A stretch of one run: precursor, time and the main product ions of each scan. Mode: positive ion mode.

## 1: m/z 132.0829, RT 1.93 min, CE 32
86.096:100

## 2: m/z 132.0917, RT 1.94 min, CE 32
86.096:100

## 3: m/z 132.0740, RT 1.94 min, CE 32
86.096:100

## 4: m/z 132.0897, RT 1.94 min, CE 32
86.096:100

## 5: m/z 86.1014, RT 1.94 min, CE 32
53.003:76 59.291:48 69.070:100

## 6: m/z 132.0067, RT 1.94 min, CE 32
86.096:100

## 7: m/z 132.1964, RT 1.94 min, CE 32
86.096:100 87.100:3

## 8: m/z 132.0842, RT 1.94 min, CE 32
86.096:100

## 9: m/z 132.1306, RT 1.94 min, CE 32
86.096:100

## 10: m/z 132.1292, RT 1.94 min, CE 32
86.096:100 87.100:2

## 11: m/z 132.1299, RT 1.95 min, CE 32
86.096:100 87.100:4

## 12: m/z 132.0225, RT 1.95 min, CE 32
86.096:100

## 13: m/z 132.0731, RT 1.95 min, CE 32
86.096:100

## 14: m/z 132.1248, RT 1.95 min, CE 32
86.096:100 87.100:3

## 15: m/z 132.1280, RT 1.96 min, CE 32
86.096:100 87.100:2

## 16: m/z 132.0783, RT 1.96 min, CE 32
86.096:100

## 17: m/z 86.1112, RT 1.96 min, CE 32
53.002:100 64.701:43 69.070:69

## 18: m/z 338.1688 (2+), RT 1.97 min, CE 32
72.081:69 84.045:81 84.081:37 101.071:23 102.055:25 129.102:75 130.086:37 147.113:62 240.135:18 257.160:28 258.145:100 275.172:23 355.161:54 431.263:19

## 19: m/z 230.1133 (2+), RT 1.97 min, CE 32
70.065:14 82.065:27 84.044:41 86.096:12 110.060:100 116.071:16 128.071:29 156.587:77 165.592:20 175.119:52 212.101:13 286.150:33 304.161:26 330.178:12

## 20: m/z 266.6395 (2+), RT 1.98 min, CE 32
70.065:26 72.081:37 84.044:70 102.055:39 112.087:18 130.050:17 135.016:15 157.108:11 183.113:100 184.111:17 286.151:50 287.142:10 304.161:37 367.208:47

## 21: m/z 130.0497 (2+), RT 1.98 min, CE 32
56.050:4 70.065:4 70.942:3 74.024:2 84.044:100 84.081:55 84.960:31 85.048:3 85.065:3 88.952:3 102.969:5 113.115:6 130.050:29 147.956:2

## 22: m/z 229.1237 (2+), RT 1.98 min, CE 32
56.050:22 58.065:14 70.065:23 74.060:41 84.044:26 110.072:42 142.086:100 166.061:21 210.989:15 225.098:14 231.001:25 243.110:27 247.012:17 251.150:35

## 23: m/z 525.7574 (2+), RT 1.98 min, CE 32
84.045:10 84.081:5 101.071:10 110.071:20 129.102:7 227.067:5 355.124:6 431.271:13 481.235:6 481.730:4 490.239:5 517.240:6 525.758:100 568.331:9

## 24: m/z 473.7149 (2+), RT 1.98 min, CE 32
70.065:23 84.044:16 84.081:21 88.040:51 129.102:65 133.061:100 176.065:23 186.124:26 227.067:27 244.093:67 445.239:48 473.708:18 703.346:70 704.327:21

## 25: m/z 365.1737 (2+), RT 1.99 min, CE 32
70.065:58 83.050:10 84.081:12 85.028:100 87.055:27 88.040:9 116.070:38 129.141:9 130.089:9 144.102:9 185.081:94 234.042:9 347.113:10 501.238:12

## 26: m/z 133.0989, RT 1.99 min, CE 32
70.656:3 86.096:25 87.100:100

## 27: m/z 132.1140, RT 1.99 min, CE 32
86.096:100 87.100:3

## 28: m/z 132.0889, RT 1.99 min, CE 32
86.096:100 87.100:2

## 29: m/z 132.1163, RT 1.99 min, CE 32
86.096:100

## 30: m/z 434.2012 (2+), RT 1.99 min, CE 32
84.045:11 84.081:22 110.071:57 129.102:57 239.113:12 240.136:14 257.124:10 355.162:8 360.676:12 374.672:11 383.677:10 425.196:20 425.692:14 434.202:100

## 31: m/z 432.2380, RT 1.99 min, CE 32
56.965:4 84.081:4 129.103:3 140.038:4 170.050:9 171.032:6 188.060:14 189.044:4 206.069:24 224.078:4 284.113:4 301.143:57 319.154:100 378.876:2

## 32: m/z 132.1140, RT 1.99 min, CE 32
86.096:100

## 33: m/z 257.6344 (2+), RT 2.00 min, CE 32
70.065:32 72.081:49 84.044:80 86.096:33 102.055:36 104.107:44 112.087:31 158.118:47 183.113:100 212.128:53 230.137:19 286.151:49 304.162:28 367.207:42

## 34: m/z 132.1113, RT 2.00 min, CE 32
86.096:100

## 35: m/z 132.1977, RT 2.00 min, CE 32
86.096:100 87.100:3

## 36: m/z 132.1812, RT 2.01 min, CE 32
86.096:100 87.100:4

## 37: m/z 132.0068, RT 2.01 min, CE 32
86.096:100

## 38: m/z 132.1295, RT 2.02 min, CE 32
86.096:100

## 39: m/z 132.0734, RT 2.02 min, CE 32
86.096:100

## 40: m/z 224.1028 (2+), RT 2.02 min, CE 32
136.076:2 208.033:7 210.011:3 221.103:4 226.043:100 227.041:8 228.022:9

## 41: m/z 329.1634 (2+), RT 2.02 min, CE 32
72.081:84 84.044:93 84.081:42 101.071:37 129.102:91 130.051:51 130.086:51 147.077:100 147.113:53 155.082:32 257.161:22 258.145:92 337.149:21 355.162:61

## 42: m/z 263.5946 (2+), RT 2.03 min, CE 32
90.948:10 132.102:7 146.974:8 158.974:45 164.984:5 176.985:100 194.993:11 200.129:5 215.001:11 233.012:41 233.069:6 245.011:10 246.134:10 263.595:6

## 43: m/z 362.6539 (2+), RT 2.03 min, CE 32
84.045:25 84.081:58 86.097:12 102.055:14 110.071:100 129.102:21 130.087:17 132.102:25 156.076:17 187.108:21 324.500:21 356.841:15 362.656:63 369.682:16

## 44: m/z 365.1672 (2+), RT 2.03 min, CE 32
70.029:11 70.065:71 83.049:13 84.081:11 85.028:100 87.055:38 88.039:21 98.024:9 116.071:55 130.087:11 144.102:14 185.082:95 327.630:8 501.239:20

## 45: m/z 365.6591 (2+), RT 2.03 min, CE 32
70.029:12 70.065:93 85.028:98 87.055:45 88.039:23 104.107:39 116.071:63 138.056:18 144.102:13 185.081:100 246.076:18 262.014:13 307.057:44 501.245:19

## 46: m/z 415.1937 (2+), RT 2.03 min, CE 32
70.065:4 74.060:5 84.044:10 84.080:4 102.055:7 110.071:21 112.088:3 115.086:4 133.060:4 148.060:4 209.092:7 268.139:7 286.151:28 415.192:100

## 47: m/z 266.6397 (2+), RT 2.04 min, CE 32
70.065:26 72.081:34 84.044:64 102.055:40 112.087:20 130.050:20 157.108:13 183.113:100 184.113:13 286.151:51 287.144:9 304.161:35 367.208:47 403.229:9

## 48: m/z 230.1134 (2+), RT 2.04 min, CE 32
74.060:20 82.065:26 84.044:59 110.059:100 116.071:19 120.066:16 128.070:31 156.587:95 165.592:29 175.119:52 212.102:16 221.107:13 286.150:35 304.163:31

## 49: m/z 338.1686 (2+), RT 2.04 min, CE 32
72.081:87 84.044:97 84.081:41 102.055:31 129.102:84 130.086:43 147.113:66 181.061:19 240.134:21 257.161:30 258.144:100 275.172:30 355.160:69 431.258:20

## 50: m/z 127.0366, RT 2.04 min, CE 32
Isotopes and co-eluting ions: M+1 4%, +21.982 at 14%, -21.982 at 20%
50.949:13 71.050:14 82.065:31 84.081:19 109.029:20 127.036:100

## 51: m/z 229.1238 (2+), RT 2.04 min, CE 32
56.050:46 58.065:18 74.060:98 84.044:54 110.072:100 142.086:34 166.061:44 225.098:33 234.123:23 243.110:61 249.136:19 251.150:67 338.180:20 356.193:29

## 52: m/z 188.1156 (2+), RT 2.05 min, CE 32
56.965:22 74.975:13 84.081:19 84.960:9 86.976:22 88.040:12 130.086:28 141.102:13 143.002:23 147.113:20 161.012:63 166.086:8 179.023:100 197.034:18

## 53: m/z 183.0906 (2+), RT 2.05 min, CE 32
58.995:11 72.081:30 84.044:26 85.028:16 86.990:17 120.053:11 124.048:28 136.076:14 137.079:100 138.091:18 148.047:18 162.113:10 166.058:65 244.154:26

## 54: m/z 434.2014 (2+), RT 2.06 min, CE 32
84.044:16 84.081:24 110.071:64 129.102:66 239.115:12 240.134:16 257.124:10 355.160:9 360.674:15 374.672:8 383.676:10 425.193:17 425.691:15 434.201:100

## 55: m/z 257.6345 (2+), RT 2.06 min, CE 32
70.065:28 72.081:40 84.044:69 102.055:31 104.107:9 112.087:24 115.087:14 130.050:18 157.109:17 183.113:100 184.110:13 286.151:45 304.161:27 367.208:41

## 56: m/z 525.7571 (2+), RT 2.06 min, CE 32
84.044:11 84.081:5 101.071:10 110.071:21 129.067:4 129.102:7 221.103:4 227.065:6 355.125:6 431.272:12 481.233:5 517.245:7 525.757:100 568.334:9

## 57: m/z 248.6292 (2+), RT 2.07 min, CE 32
70.065:23 72.081:45 84.044:58 112.087:17 130.049:14 138.092:9 157.109:27 158.973:9 176.984:9 183.113:100 203.048:27 286.151:74 367.203:11 385.219:12

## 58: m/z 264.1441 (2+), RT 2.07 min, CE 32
70.065:12 84.045:11 110.072:6 127.086:12 177.987:11 182.117:37 186.112:17 198.114:8 200.128:60 218.140:17 228.123:58 246.079:8 246.134:100 373.211:8

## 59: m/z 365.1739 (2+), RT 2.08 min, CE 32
70.029:17 70.065:100 85.029:32 87.055:49 88.039:29 98.024:10 116.071:72 185.083:26 319.117:12 348.636:12 386.206:15 501.243:29 598.231:10 616.259:14

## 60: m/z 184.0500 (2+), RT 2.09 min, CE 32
72.081:21 84.044:100 125.022:13 136.077:28 138.058:13 138.082:28 144.997:13 152.081:12 158.012:19 166.097:14 167.058:23 201.922:54 203.034:39 239.034:12

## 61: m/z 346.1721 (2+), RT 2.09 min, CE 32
70.065:7 72.081:21 84.044:7 88.039:9 105.066:7 127.087:10 142.087:16 187.108:100 188.110:7 215.103:10 216.101:4 390.209:13 477.241:57 478.241:11

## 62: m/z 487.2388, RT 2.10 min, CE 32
70.065:26 84.044:34 84.081:54 87.055:32 129.102:55 226.115:31 434.713:29 487.235:100

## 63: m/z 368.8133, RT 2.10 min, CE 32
70.065:86 84.044:100 84.081:71 105.023:41 109.100:45 110.071:87 112.087:60 120.082:56 129.102:77 147.117:72 161.132:52 315.080:41 325.114:37 340.213:59

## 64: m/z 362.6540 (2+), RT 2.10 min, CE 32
72.081:9 84.045:25 84.081:50 88.040:8 102.056:12 110.071:100 129.103:20 130.087:9 156.077:17 187.110:21 324.504:23 356.842:24 357.170:15 369.678:23

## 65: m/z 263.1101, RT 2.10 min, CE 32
216.993:100 235.001:26 248.969:31

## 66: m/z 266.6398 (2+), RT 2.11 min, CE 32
70.066:23 72.081:36 84.044:62 102.055:39 112.087:20 115.087:10 130.050:18 157.109:16 183.113:100 184.111:12 286.151:49 287.145:11 304.162:37 367.207:45

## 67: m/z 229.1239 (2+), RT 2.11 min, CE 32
56.050:47 74.060:99 84.045:60 110.071:100 142.086:61 166.061:48 210.989:24 225.098:30 230.999:22 234.124:24 243.108:61 251.150:68 338.184:23 356.195:33

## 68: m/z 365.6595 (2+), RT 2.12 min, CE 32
70.029:16 70.065:100 87.055:55 88.039:30 116.071:75 138.055:16 168.066:8 185.054:12 196.061:9 319.115:9 348.633:11 386.213:16 501.236:31 616.266:12

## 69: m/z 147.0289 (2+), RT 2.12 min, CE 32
56.942:29 74.953:44 84.044:26 84.081:47 88.932:31 90.948:84 106.942:15 118.942:100 119.049:95 129.017:21 130.050:24 130.086:26 136.953:49 138.524:26

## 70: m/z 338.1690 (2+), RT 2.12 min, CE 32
72.081:52 84.044:100 84.081:56 102.054:22 110.071:92 114.055:32 129.103:82 130.086:34 147.113:42 258.145:62 317.154:22 322.831:25 355.160:41 431.266:30

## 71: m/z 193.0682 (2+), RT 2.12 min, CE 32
56.050:21 84.959:5 88.022:14 128.986:4 129.018:4 136.062:100 137.065:6 146.997:5 165.010:6 170.065:49 170.567:8 174.992:5 236.079:4 284.080:11

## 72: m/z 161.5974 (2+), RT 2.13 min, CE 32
56.965:15 84.960:100 102.971:10 103.940:19 113.023:14 115.007:10 115.039:10 115.967:16 118.954:11 120.081:26 133.017:21 146.994:9 147.957:40 175.120:11

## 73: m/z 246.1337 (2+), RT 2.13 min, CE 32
72.081:12 84.081:10 113.035:10 145.073:12 182.119:18 183.912:65 186.113:11 200.128:86 201.924:15 213.923:49 218.140:18 227.937:60 228.125:55 246.135:100

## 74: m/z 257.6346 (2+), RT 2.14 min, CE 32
70.065:39 72.081:45 84.044:72 86.096:44 102.055:35 104.107:48 112.087:26 158.118:91 183.113:100 212.128:70 230.138:24 286.153:45 304.159:27 367.209:50

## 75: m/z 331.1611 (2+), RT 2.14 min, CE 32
70.029:43 72.081:62 84.081:24 101.071:13 129.102:100 145.061:21 173.056:18 226.119:42 239.150:22 240.134:30 262.140:20 372.187:20 373.173:32 390.198:16

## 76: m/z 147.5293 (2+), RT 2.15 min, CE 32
56.943:33 74.953:57 84.044:63 84.081:54 90.948:93 102.055:30 103.940:31 118.942:100 119.050:87 130.050:42 130.086:46 136.953:47 138.524:77 147.529:89

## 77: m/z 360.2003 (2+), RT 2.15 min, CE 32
60.045:7 84.045:8 84.081:100 86.096:32 88.040:15 106.050:22 110.071:43 129.102:67 226.120:10 341.648:7 351.688:19 352.171:10 360.200:45 392.703:8

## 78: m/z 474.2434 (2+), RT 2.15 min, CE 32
84.045:14 84.081:51 88.039:7 102.055:10 129.102:98 133.060:11 145.061:11 187.109:11 204.134:19 240.135:14 445.238:10 474.243:100 499.221:9 517.221:10

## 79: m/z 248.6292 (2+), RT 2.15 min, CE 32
84.045:36 84.960:35 86.097:17 98.976:17 124.992:21 143.002:23 146.028:22 174.902:31 183.114:21 203.049:100 205.004:22 208.961:16 230.139:60 234.951:49

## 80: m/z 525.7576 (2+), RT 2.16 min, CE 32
84.045:20 84.081:30 101.071:21 103.055:8 110.071:48 120.081:100 129.102:64 181.048:14 240.123:31 519.922:8 520.262:22 520.596:7 525.754:35 681.351:7

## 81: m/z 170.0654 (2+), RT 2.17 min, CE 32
56.050:18 61.011:6 88.022:15 115.021:2 136.062:100 137.064:4 236.078:5

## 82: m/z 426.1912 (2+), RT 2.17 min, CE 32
84.044:19 101.071:15 110.071:30 175.119:11 185.105:7 227.067:6 232.141:30 296.141:6 304.157:6 304.650:11 355.120:9 369.196:21 417.674:10 426.192:100

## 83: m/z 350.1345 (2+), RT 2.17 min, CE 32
84.081:14 226.102:32 226.598:18 234.617:9 235.110:9 247.106:13 247.600:9 275.102:9 283.616:47 284.110:39 292.621:59 293.122:11 341.623:17 350.135:100

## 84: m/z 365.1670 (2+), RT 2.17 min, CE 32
70.029:19 70.065:100 87.055:50 88.039:31 112.087:9 116.071:73 184.073:9 185.054:10 196.063:9 255.109:11 348.634:13 386.211:14 501.240:36 616.260:15

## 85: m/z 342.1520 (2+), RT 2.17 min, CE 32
72.081:35 84.045:12 84.081:19 101.071:18 129.102:46 134.044:12 239.150:20 240.137:24 262.141:18 272.124:12 284.639:16 342.152:100 373.171:14 661.313:24

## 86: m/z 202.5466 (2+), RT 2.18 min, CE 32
58.065:2 84.081:4 98.975:2 112.112:54 116.071:3 129.139:100 158.997:4 183.913:4 188.951:2

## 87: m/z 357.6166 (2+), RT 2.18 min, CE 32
70.029:43 72.081:29 84.081:61 127.050:20 129.102:39 140.069:24 277.113:20 277.607:21 291.601:40 292.093:20 300.607:100 311.079:21 349.114:43 349.606:33

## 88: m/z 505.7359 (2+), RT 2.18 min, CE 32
110.071:24 111.257:10 148.831:11 159.076:20 216.352:14 483.737:100 484.242:39 953.186:13

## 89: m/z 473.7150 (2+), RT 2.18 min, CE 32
70.065:14 82.416:12 84.044:15 84.081:53 88.040:12 102.054:14 109.933:11 129.103:100 133.061:33 204.136:20 244.093:19 377.593:13 445.241:25 703.344:30

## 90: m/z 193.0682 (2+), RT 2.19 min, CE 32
56.050:22 61.011:3 84.960:6 88.021:14 128.986:8 129.018:5 136.062:100 146.996:5 164.984:3 170.066:44 170.567:7 174.992:6 236.078:3 284.079:12

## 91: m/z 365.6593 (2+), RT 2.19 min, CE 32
70.029:16 70.065:100 87.055:49 88.039:30 116.071:71 184.072:9 185.055:15 196.061:8 319.114:10 327.629:8 348.631:11 386.212:12 501.238:31 616.256:14

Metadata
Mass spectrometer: Thermo Q Exactive HF-X Orbitrap
Preparation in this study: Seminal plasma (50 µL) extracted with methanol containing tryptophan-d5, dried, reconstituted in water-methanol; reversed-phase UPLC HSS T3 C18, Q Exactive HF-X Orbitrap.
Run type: pooled QC
Sample: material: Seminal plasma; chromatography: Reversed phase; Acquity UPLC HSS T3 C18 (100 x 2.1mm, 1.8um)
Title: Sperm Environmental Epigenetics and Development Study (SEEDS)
